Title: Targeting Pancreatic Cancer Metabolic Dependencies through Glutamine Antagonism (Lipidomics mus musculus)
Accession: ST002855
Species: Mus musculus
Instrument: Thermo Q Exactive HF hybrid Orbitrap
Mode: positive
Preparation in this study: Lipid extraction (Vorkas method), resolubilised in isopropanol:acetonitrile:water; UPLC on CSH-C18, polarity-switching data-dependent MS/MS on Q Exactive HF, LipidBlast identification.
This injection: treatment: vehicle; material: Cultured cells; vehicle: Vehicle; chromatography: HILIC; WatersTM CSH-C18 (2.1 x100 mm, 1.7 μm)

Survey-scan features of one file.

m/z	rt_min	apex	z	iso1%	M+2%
905.5126	9.36	3.4e4	1	46	-
766.5604	9.36	2.3e4	1	64	-
749.5332	9.36	1.7e4	-	-	-
895.4567	9.38	2.6e4	1	62	-
676.5279	9.38	2.5e4	1	46	-
837.4979	9.41	1.6e5	1	50	12
872.4698	9.41	6.4e4	1	30	-
810.4790	9.41	6.3e4	-	-	-
834.5238	9.41	6.0e4	1	42	-
768.4940	9.41	4.8e4	1	62	21
788.5921	9.41	3.2e4	1	45	-
753.0216	9.41	2.8e4	-	-	-
828.5061	9.41	2.1e4	1	55	-
728.5256	9.41	2.1e4	-	-	-
922.4759	9.41	1.7e4	1	42	-
729.5411	9.41	1.7e4	-	-	-
686.1831	9.43	4.6e4	1	54	40
638.4761	9.43	3.3e4	1	41	-
850.4877	9.43	2.5e4	1	65	-
810.5280	9.43	2.1e4	1	53	-
523.4723	9.43	1.9e4	1	39	-
383.3307	9.45	2.2e4	-	-	-
762.5069	9.47	6.5e4	1	50	14
514.5349	9.47	3.5e4	1	43	-
612.5720	9.49	4.1e4	1	37	-
569.3639	9.49	1.5e4	-	-	-
677.5598	9.51	1.9e5	1	39	8
699.5418	9.51	5.0e4	1	35	-
755.5575	9.51	3.6e4	-	-	-
830.5698	9.51	2.1e4	1	58	-
852.5599	9.51	1.7e4	-	-	-
530.4546	9.51	1.6e4	-	-	-
760.5127	9.54	2.4e4	1	53	-
802.5362	9.56	6.1e4	1	48	12
917.5131	9.56	1.4e4	1	46	-
692.5230	9.58	8.4e4	1	40	19
553.3899	9.58	8.0e4	1	37	-
890.5759	9.58	3.9e4	1	58	-
895.5314	9.58	2.3e4	1	54	-
613.5196	9.58	2.0e4	1	52	-
531.4080	9.60	1.9e5	1	32	6
589.4611	9.60	1.2e5	1	40	6
904.5914	9.60	1.0e5	1	53	16
627.5351	9.60	5.3e4	1	39	-
931.5288	9.60	2.9e4	1	57	-
786.5285	9.60	2.8e4	1	46	-
887.5651	9.60	2.4e4	1	62	-
618.5131	9.60	1.4e4	1	51	-
845.5544	9.62	7.1e4	1	46	14
909.5467	9.62	5.8e4	1	55	18
867.5365	9.62	4.3e4	1	58	12
866.5756	9.62	4.0e4	1	38	17
585.5244	9.62	3.2e4	1	50	-
871.5309	9.62	2.2e4	1	48	-
589.5192	9.62	2.0e4	1	57	-
808.6060	9.62	1.8e4	1	51	-
465.4415	9.64	1.4e5	1	29	4
523.4947	9.64	5.0e4	1	33	-
862.5808	9.64	2.8e4	1	68	-
748.5126	9.64	2.5e4	1	46	-
889.5183	9.64	2.3e4	1	51	-
843.5364	9.64	1.5e4	1	48	-
792.5754	9.67	1.4e5	1	47	12
821.5542	9.67	3.2e4	1	46	-
626.2162	9.67	3.0e4	1	45	34
561.5242	9.67	1.7e4	-	-	-
806.5699	9.69	1.1e5	1	49	13
797.5307	9.69	1.0e5	1	47	12
775.5489	9.69	6.4e4	1	45	11
819.5128	9.69	5.5e4	1	42	-
757.5384	9.69	1.5e4	-	-	-
664.4918	9.71	8.8e4	1	40	9
662.4761	9.71	2.5e4	1	50	-
708.5544	9.73	5.5e4	1	40	-
764.5803	9.73	3.6e4	1	55	16
669.4472	9.73	2.8e4	1	43	-
549.4879	9.73	2.8e4	1	45	-
691.4291	9.73	1.6e4	1	36	-
856.5855	9.73	1.6e4	1	57	-
714.5440	9.75	2.1e4	1	52	-
754.5255	9.77	3.4e4	-	-	-
834.5242	9.77	2.0e4	-	-	-
812.5440	9.77	1.5e4	1	57	-
720.5182	9.80	2.9e4	1	48	-
611.5401	9.82	1.2e5	1	45	10
888.5964	9.82	1.2e5	1	52	17
1000.5117	9.82	2.3e4	1	49	-
893.5517	9.84	1.6e5	1	48	16
915.5337	9.84	9.1e4	1	45	16
564.4294	9.84	1.5e4	1	35	-
1013.5012	9.84	1.5e4	1	60	-
703.5754	9.86	1.1e5	1	47	10
725.5575	9.86	3.0e4	1	46	-
712.4918	9.86	1.7e4	-	-	-
688.5282	9.88	3.6e4	1	41	-
742.5388	9.88	2.9e4	1	35	-
774.5283	9.88	1.8e4	1	36	-
711.5417	9.90	1.2e5	1	45	10
919.5679	9.90	1.5e4	1	61	-
718.5387	9.93	9.4e4	1	41	-
850.2518	9.93	8.2e4	1	80	57
891.2784	9.93	3.6e4	1	89	74
883.5311	9.93	2.5e4	-	-	-
897.5857	9.93	2.1e4	1	48	-
796.5198	9.93	2.0e4	-	-	-
878.5760	9.95	3.8e4	-	-	-
662.5125	9.95	2.8e4	1	41	-
740.5216	9.95	1.5e4	1	45	-
734.5700	9.97	2.8e4	1	48	-
814.5958	9.97	1.8e4	1	53	-
695.4628	9.99	2.6e4	1	41	-
575.5036	9.99	2.2e4	1	41	-
690.5083	10.01	7.4e4	1	45	-
720.5421	10.01	1.7e4	1	44	-
717.4446	10.01	1.7e4	1	50	-
764.5594	10.04	5.8e4	1	56	13
688.4919	10.06	1.8e5	1	48	-
778.5364	10.06	5.5e4	1	52	-
714.5051	10.06	4.7e4	1	34	-
710.4734	10.06	4.1e4	1	50	-
732.4555	10.06	2.5e4	1	46	-
726.5050	10.08	4.5e4	1	36	-
782.5663	10.08	2.8e4	1	57	-
714.5438	10.10	3.5e4	1	56	16
764.5804	10.14	1.4e4	-	-	-
780.5545	10.17	1.7e5	1	45	-
533.8848	10.17	1.5e5	-	-	-
555.8897	10.17	8.1e4	-	-	-
597.9367	10.17	8.0e4	1	22	-
535.8835	10.17	5.8e4	-	-	-
578.9057	10.17	5.7e4	-	-	-
861.5494	10.17	5.2e4	1	56	-
593.9426	10.17	4.0e4	-	-	-
537.9156	10.17	3.5e4	-	-	-
574.9114	10.17	3.3e4	-	-	-
554.9058	10.17	2.5e4	-	-	-
802.5364	10.17	2.1e4	1	50	-
553.8943	10.17	1.7e4	-	-	-
601.5195	10.19	9.3e4	1	45	13
905.5133	10.19	5.1e4	1	53	15
786.5285	10.19	3.6e4	1	49	-
782.4710	10.19	2.2e4	1	44	-
738.5073	10.21	1.8e5	1	43	-
928.5916	10.21	1.2e5	1	53	19
883.5313	10.21	1.0e5	1	50	15
933.5472	10.21	6.5e4	1	59	-
651.5352	10.21	4.7e4	1	41	-
760.4892	10.21	4.2e4	1	40	10
955.5287	10.21	3.7e4	1	48	-
911.5653	10.21	2.8e4	1	58	-
768.5544	10.21	2.4e4	1	61	-
878.5759	10.23	1.5e5	1	53	17
990.4904	10.23	1.7e4	1	58	-
703.5754	10.25	5.2e4	1	46	15
686.5101	10.30	6.2e4	1	42	-
790.5751	10.30	5.3e4	1	53	-
676.5279	10.30	3.0e4	1	38	-
468.4411	10.32	1.7e4	1	33	-
715.5753	10.32	1.7e4	1	47	-
734.5698	10.34	6.4e4	1	46	10
764.5229	10.36	1.6e4	1	48	-
394.4043	10.38	2.1e4	1	41	-
740.5591	10.38	1.8e4	1	44	-
935.5627	10.38	1.5e4	-	-	-
740.5205	10.40	9.0e4	1	41	10
688.5284	10.40	4.7e4	1	37	-
909.5468	10.43	1.5e5	1	47	15
806.5699	10.43	1.5e5	1	48	14
828.5515	10.43	2.0e4	1	56	-
825.4985	10.43	1.9e4	1	41	-
1016.5066	10.43	1.9e4	1	63	-
708.5544	10.43	1.4e4	1	42	-
627.5352	10.45	1.2e5	1	48	10
931.5287	10.45	8.0e4	1	55	19
887.5650	10.45	6.6e4	1	55	20
925.5115	10.45	1.4e4	1	41	-
858.5259	10.47	8.6e4	-	-	-
688.4918	10.47	4.3e4	1	42	-
703.5752	10.47	2.8e4	-	-	-
880.5081	10.49	5.3e4	-	-	-
778.5361	10.51	5.1e4	1	51	-
702.5441	10.51	1.9e4	1	55	-
768.5545	10.60	3.7e4	1	52	-
760.5855	10.62	3.6e4	1	50	-
1001.4626	10.64	2.0e4	1	57	-
838.5527	10.66	6.9e4	1	31	8
979.4805	10.66	2.0e4	1	45	-
892.5916	10.66	1.5e4	1	47	-
881.5130	10.69	1.4e5	1	48	14
712.5256	10.69	7.4e4	1	36	-
966.4908	10.69	3.6e4	1	55	16
875.4967	10.69	1.5e4	1	61	-
939.4720	10.69	1.4e4	1	52	29
714.5444	10.71	5.3e4	1	44	-
752.5801	10.71	1.4e4	-	-	-
782.5698	10.73	1.5e5	1	54	14
804.5517	10.73	2.1e4	1	49	-
766.5360	10.75	8.1e4	1	44	11
734.5699	10.75	2.8e4	1	53	-
714.5075	10.77	3.0e4	1	58	-
851.5136	10.77	1.6e4	1	39	-
887.5520	10.82	3.8e4	-	-	-
722.5124	10.82	3.1e4	1	57	-
740.5592	10.84	1.7e5	1	49	11
1050.4656	10.84	1.5e4	-	-	-
738.5073	10.86	2.2e4	1	49	-
1016.5059	10.92	4.8e4	1	56	15
794.5694	10.92	4.4e4	1	48	16
925.5113	10.92	3.8e4	1	53	20
1051.4769	10.92	2.8e4	1	47	-
989.4872	10.92	1.8e4	1	76	-
1074.4646	10.92	1.4e4	1	52	-
931.5281	10.94	2.0e5	1	58	15
626.5466	10.94	5.2e4	-	-	-
992.5065	10.94	5.0e4	1	50	19
369.3513	10.94	3.6e4	1	32	-
1005.4961	10.94	3.1e4	1	63	-
1794.0838	10.94	2.4e4	1	79	66
523.3759	10.94	2.2e4	1	41	-
1772.1012	10.94	2.2e4	1	109	55
376.2092	10.94	1.8e4	-	-	-
989.5310	10.94	1.7e4	-	-	-
1010.4883	10.94	1.7e4	-	-	-
1013.5312	10.94	1.7e4	1	50	-
703.5749	10.96	7.2e4	1	45	15
691.5739	10.96	7.2e4	1	38	-
568.4933	10.96	5.6e4	1	44	-
738.5410	10.96	5.1e4	1	47	-
535.8833	10.96	4.0e4	-	-	-
901.5111	10.96	3.5e4	1	57	15
1029.4967	10.96	3.1e4	1	56	-
725.5565	10.96	1.9e4	-	-	-
713.5568	10.96	1.9e4	-	-	-
965.4870	10.96	1.7e4	-	-	-
778.5359	10.99	3.5e4	1	51	-
1027.4776	10.99	2.5e4	-	-	-
636.4962	10.99	2.3e4	-	-	-
859.5310	10.99	2.2e4	-	-	-
873.5857	10.99	1.3e4	1	66	-
714.5440	11.01	3.4e4	1	51	-
760.5850	11.01	1.4e4	-	-	-
806.4919	11.03	1.1e5	1	45	13
828.4738	11.03	2.2e4	1	50	-
904.4595	11.03	2.2e4	1	41	-
891.4696	11.03	2.1e4	1	43	-
930.6070	11.05	6.5e4	1	60	-
935.5624	11.05	3.8e4	1	57	19
653.5508	11.05	2.6e4	1	43	-
957.5443	11.05	1.9e4	1	49	-
551.5036	11.05	1.5e4	-	-	-
708.5397	11.05	1.4e4	-	-	-
926.4412	11.05	1.4e4	1	60	-
730.5385	11.07	2.0e5	1	39	14
806.5699	11.07	6.2e4	1	52	16
752.5207	11.07	2.7e4	1	43	-
913.4514	11.07	1.8e4	1	56	-
913.5803	11.07	1.7e4	1	55	-
748.5280	11.09	1.6e4	-	-	-
930.4761	11.09	1.4e4	-	-	-
766.5750	11.11	1.4e5	1	44	14
706.5387	11.13	6.2e4	1	37	-
764.5212	11.13	4.4e4	1	49	-
736.5859	11.13	2.0e4	1	41	-
917.4857	11.13	1.5e4	1	49	-
854.4899	11.13	1.5e4	-	-	-
696.4966	11.18	1.7e4	1	33	-
577.5189	11.22	1.4e5	1	45	-
771.5148	11.22	8.6e4	1	45	11
793.4967	11.22	4.8e4	1	48	-
749.5323	11.22	4.1e4	1	42	-
941.4856	11.22	1.4e4	1	39	-
834.5263	11.24	1.2e5	1	46	13
832.5079	11.24	6.8e4	1	52	-
856.5082	11.24	6.7e4	1	47	13
792.5907	11.24	3.4e4	1	49	-
714.5072	11.27	2.9e4	1	46	-
678.5437	11.29	3.7e4	1	33	-
782.5696	11.31	1.9e5	1	50	15
702.5441	11.31	2.3e4	-	-	-
828.5510	11.33	6.2e4	1	39	-
860.5411	11.33	3.6e4	1	60	-
710.5095	11.33	1.4e4	-	-	-
838.5590	11.35	1.2e5	1	61	23
688.5280	11.35	8.4e4	1	41	-
896.5147	11.35	1.6e4	-	-	-
438.3791	11.35	1.5e4	-	-	-
766.5587	11.38	1.6e5	1	39	14
801.5425	11.38	1.1e5	1	35	-
764.5581	11.38	7.5e4	1	60	-
778.5350	11.38	5.4e4	1	49	-
765.0362	11.38	4.2e4	2	101	-
1190.7965	11.38	3.4e4	2	82	-
702.5770	11.38	3.2e4	-	-	-
1162.3202	11.38	3.2e4	2	77	-
703.9066	11.38	2.5e4	-	-	-
826.5065	11.38	2.5e4	-	-	-
782.5239	11.38	2.4e4	2	65	-
785.5649	11.38	2.3e4	-	-	-
1475.0862	11.38	1.9e4	-	-	-
703.2493	11.38	1.8e4	-	-	-
839.0107	11.38	1.8e4	2	120	-
865.5179	11.38	1.7e4	-	-	-
839.4890	11.38	1.6e4	-	-	-
1233.2860	11.38	1.6e4	-	-	-
570.4576	11.38	1.4e4	-	-	-
1076.8403	11.40	1.8e5	2	130	-
761.6272	11.40	1.5e5	1	40	-
783.5149	11.40	1.3e5	1	43	-
880.5909	11.40	9.9e4	-	-	-
1406.1414	11.40	9.4e4	1	97	44
722.5477	11.40	7.4e4	2	90	-
768.0452	11.40	7.2e4	2	83	-
1119.3288	11.40	6.9e4	2	139	-
1148.3078	11.40	6.5e4	1	62	-
796.5213	11.40	5.3e4	2	139	-
1514.1020	11.40	4.8e4	-	-	-
1105.8195	11.40	4.6e4	2	97	-
1428.6259	11.40	4.5e4	-	-	-
1065.8487	11.40	4.4e4	2	111	-
371.2639	11.40	4.3e4	-	-	-
754.5352	11.40	4.3e4	2	88	-
785.5318	11.40	4.0e4	2	92	-
1136.8141	11.40	3.8e4	2	118	-
676.5283	11.40	3.5e4	-	-	-
1148.8098	11.40	3.3e4	2	122	-
794.0156	11.40	3.2e4	2	56	-
883.5454	11.40	3.2e4	1	47	-
906.6058	11.40	3.1e4	1	62	-
763.5494	11.40	2.9e4	-	-	-
1513.1004	11.40	2.8e4	-	-	-
1035.7357	11.40	2.7e4	-	-	-
1074.3339	11.40	2.7e4	-	-	-
889.5621	11.40	2.4e4	1	74	-
747.5389	11.40	2.3e4	-	-	-
1500.0929	11.40	2.2e4	-	-	-
892.5369	11.40	2.1e4	-	-	-
767.0598	11.40	2.1e4	-	-	-
714.5612	11.40	1.9e4	2	112	-
777.4976	11.40	1.8e4	-	-	-
805.5549	11.40	1.7e4	-	-	-
814.6071	11.40	1.7e4	-	-	-
1111.3113	11.40	1.5e4	-	-	-
391.7774	11.40	1.5e4	-	-	-
886.5213	11.40	1.4e4	-	-	-
807.5585	11.42	1.5e5	1	59	16
823.5237	11.42	1.2e5	1	49	-
845.5051	11.42	1.1e5	1	46	-
868.4922	11.42	4.6e4	1	39	30
825.4827	11.42	3.7e4	-	-	-
533.8845	11.42	3.4e4	-	-	-
804.5180	11.42	3.1e4	1	36	-
1118.3438	11.42	2.7e4	-	-	-
1147.8067	11.42	2.5e4	-	-	-
863.5639	11.44	4.2e4	1	59	-
895.5115	11.44	2.7e4	-	-	-
682.5794	11.44	1.6e4	-	-	-
774.6117	11.44	1.6e4	-	-	-
840.0138	11.46	1.6e4	2	71	-
406.2797	11.46	1.4e4	-	-	-
593.9412	11.46	1.4e4	-	-	-
603.5348	11.48	7.9e4	-	-	-
881.5942	11.48	5.4e4	1	28	-
738.5402	11.48	5.1e4	-	-	-
834.5917	11.48	4.4e4	-	-	-
785.5125	11.48	4.3e4	-	-	-
763.5317	11.48	3.2e4	-	-	-
890.6382	11.48	2.6e4	1	73	-
740.5213	11.48	1.5e4	-	-	-
369.2381	11.50	4.5e4	-	-	-
907.5281	11.50	4.2e4	1	57	-
702.5076	11.50	1.7e4	-	-	-
885.5467	11.52	9.3e4	1	53	17
538.8815	11.52	3.6e4	-	-	-
778.5750	11.52	3.5e4	1	47	-
727.0385	11.52	2.5e4	2	104	-
806.4918	11.52	2.5e4	-	-	-
798.5331	11.52	1.9e4	-	-	-
766.5749	11.52	1.9e4	1	45	-
554.9057	11.52	1.8e4	-	-	-
712.5251	11.52	1.8e4	-	-	-
528.4735	11.52	1.7e4	-	-	-
799.5101	11.52	1.7e4	-	-	-
374.3261	11.52	1.7e4	-	-	-
470.4203	11.52	1.4e4	-	-	-
369.3514	11.55	8.6e4	1	24	-
381.2973	11.55	6.8e4	1	24	-
714.5432	11.55	5.8e4	1	47	-
770.5697	11.55	5.7e4	1	56	-
826.4869	11.55	5.3e4	1	36	-
718.5382	11.55	4.2e4	1	42	-
871.4567	11.55	3.0e4	1	39	-
355.2636	11.55	2.5e4	-	-	-
446.7202	11.55	2.2e4	-	-	-
409.3438	11.55	1.8e4	-	-	-
443.3047	11.55	1.5e4	-	-	-
705.5408	11.55	1.4e4	-	-	-
744.4942	11.57	1.1e5	1	34	-
786.4788	11.57	9.9e4	1	42	31
848.4688	11.57	7.7e4	1	40	-
376.2091	11.57	5.2e4	1	23	-
